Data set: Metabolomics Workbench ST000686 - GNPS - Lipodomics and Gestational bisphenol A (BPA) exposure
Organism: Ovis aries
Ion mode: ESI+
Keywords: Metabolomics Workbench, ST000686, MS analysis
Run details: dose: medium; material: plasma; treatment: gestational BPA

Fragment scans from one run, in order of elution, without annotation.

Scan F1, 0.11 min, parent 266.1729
(149.0194,98) (150.0232,100) (164.9504,16) (164.9995,17) (192.9540,12) (206.0824,9) (249.1625,7)

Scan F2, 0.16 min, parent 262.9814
(82.9969,12) (101.0068,32) (104.9903,100) (119.0159,9) (143.0152,12) (143.0516,46) (161.0621,20) (180.9734,19) (203.0704,10) (203.1078,34)

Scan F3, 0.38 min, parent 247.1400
(82.9450,98) (98.9178,4) (104.9913,82) (112.8950,100) (114.8922,71) (149.0170,7) (164.9464,19) (164.9920,53) (186.9947,42) (247.1434,4)

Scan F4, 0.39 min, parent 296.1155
(96.9219,14) (98.9185,14) (104.1060,5) (112.8940,7) (114.8924,100) (116.8900,85) (136.9396,9) (138.9361,12) (214.9705,4) (238.8764,14)

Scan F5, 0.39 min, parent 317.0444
(136.9397,100) (218.9431,38) (234.9170,17)

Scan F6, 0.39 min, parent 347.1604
(112.8952,4) (114.8925,6) (136.9396,11) (166.9498,100) (248.9527,8) (264.9282,9) (265.0339,6) (270.8266,5)

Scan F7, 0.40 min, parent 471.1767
(136.9395,100) (166.9485,8) (218.9423,61) (234.9156,7) (290.9048,56) (306.9090,13) (307.0705,6) (330.9557,7) (373.0930,7) (388.8835,9)

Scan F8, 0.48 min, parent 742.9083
(136.9401,25) (218.9414,31) (300.9464,68) (316.9188,49) (464.9504,38) (480.9275,45) (562.9254,56) (578.8992,55) (644.9281,20) (742.9055,100)

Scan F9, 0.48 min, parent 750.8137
(292.8733,56) (316.9195,17) (340.8791,17) (472.8556,52) (488.8295,20) (554.8659,37) (570.8306,26) (652.8314,46) (652.9176,26) (750.8110,100)

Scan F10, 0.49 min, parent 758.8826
(218.9422,40) (234.9158,26) (300.9446,42) (316.9192,51) (414.8945,26) (480.9244,47) (496.8996,25) (578.9025,70) (660.9029,34) (758.8829,100)

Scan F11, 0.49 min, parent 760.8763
(340.8881,50) (400.8922,47) (480.9255,77) (580.8759,56) (580.9003,67) (602.8664,67) (662.9014,65) (663.0695,47) (700.8415,89) (760.8734,100)

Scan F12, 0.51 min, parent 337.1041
(96.9244,8) (138.9373,10) (172.9051,7) (176.8742,6) (178.8701,7) (238.9135,6) (254.9135,7) (277.2139,5) (319.2270,10) (337.1044,100)

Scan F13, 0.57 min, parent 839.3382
(425.1346,27) (453.1662,100) (839.3381,17)

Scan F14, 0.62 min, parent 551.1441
(453.1660,100)

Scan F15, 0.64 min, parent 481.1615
(287.1437,5) (401.2618,3) (421.2182,46) (463.1863,9) (481.1603,100)

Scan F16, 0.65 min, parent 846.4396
(119.0855,13) (281.1373,6) (415.2108,100) (432.2372,49) (846.4404,23)

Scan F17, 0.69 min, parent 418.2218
(119.0852,74) (120.0884,79) (121.0915,23) (122.0956,4) (135.0793,3) (418.2185,100)

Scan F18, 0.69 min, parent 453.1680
(451.7134,9) (453.1648,100) (453.5543,3)

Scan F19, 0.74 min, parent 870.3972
(453.1660,29) (454.1689,39) (455.1670,100) (456.1688,85)

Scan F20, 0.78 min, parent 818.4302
(119.0846,11) (281.1370,5) (331.1308,15) (387.1915,100) (404.2186,26) (415.2110,76) (432.2371,28) (818.4222,34)

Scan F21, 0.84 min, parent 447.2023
(119.0858,3) (165.0303,12) (297.1233,7) (331.1308,3) (353.1858,21) (365.1338,5) (387.1924,3) (391.1444,9) (430.2307,10) (447.2060,100)

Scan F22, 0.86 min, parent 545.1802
(425.1494,7) (470.1908,5) (485.1648,6) (485.2505,6) (489.1190,100) (545.1791,75)

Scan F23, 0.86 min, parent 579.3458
(164.9171,1) (301.1387,4) (421.1730,1) (437.1935,3) (457.1591,1) (475.1475,6) (519.1819,2) (519.2687,1) (537.1695,1) (579.3481,100)

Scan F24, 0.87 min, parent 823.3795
(408.1855,4) (409.1730,31) (437.1924,100) (438.1968,6) (439.1979,6) (453.1679,10) (454.1718,6) (455.1659,12) (823.3755,51)

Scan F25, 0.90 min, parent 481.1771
(185.0955,7) (195.0408,18) (287.1467,16) (399.3060,13) (401.2634,27) (401.3134,7) (421.1435,15) (421.1778,30) (421.2177,100) (425.1118,51)

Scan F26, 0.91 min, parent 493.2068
(88.1128,5) (165.0314,3) (331.1290,22) (377.0893,7) (387.1927,9) (395.1003,21) (433.1539,23) (451.1624,58) (476.2994,8) (493.2137,100)

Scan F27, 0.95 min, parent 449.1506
(260.9918,6) (337.0217,40) (393.0858,100) (449.1485,85)

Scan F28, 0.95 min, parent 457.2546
(59.0624,13) (88.1118,4) (119.0840,14) (133.0998,14) (135.0787,4) (161.1310,53) (337.2037,15) (355.2074,7) (397.1642,4) (457.2519,100)

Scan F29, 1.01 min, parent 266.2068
(65.0400,4) (121.0275,5) (149.0219,42) (150.0261,43) (190.1688,3) (206.0907,6) (206.1596,4) (207.1110,4) (249.1829,5) (266.2065,100)

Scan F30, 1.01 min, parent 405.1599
(133.0639,14) (159.1136,7) (175.0141,23) (293.0304,15) (332.1440,7) (337.1787,10) (345.2338,8) (349.0954,83) (388.1866,7) (405.1629,100)
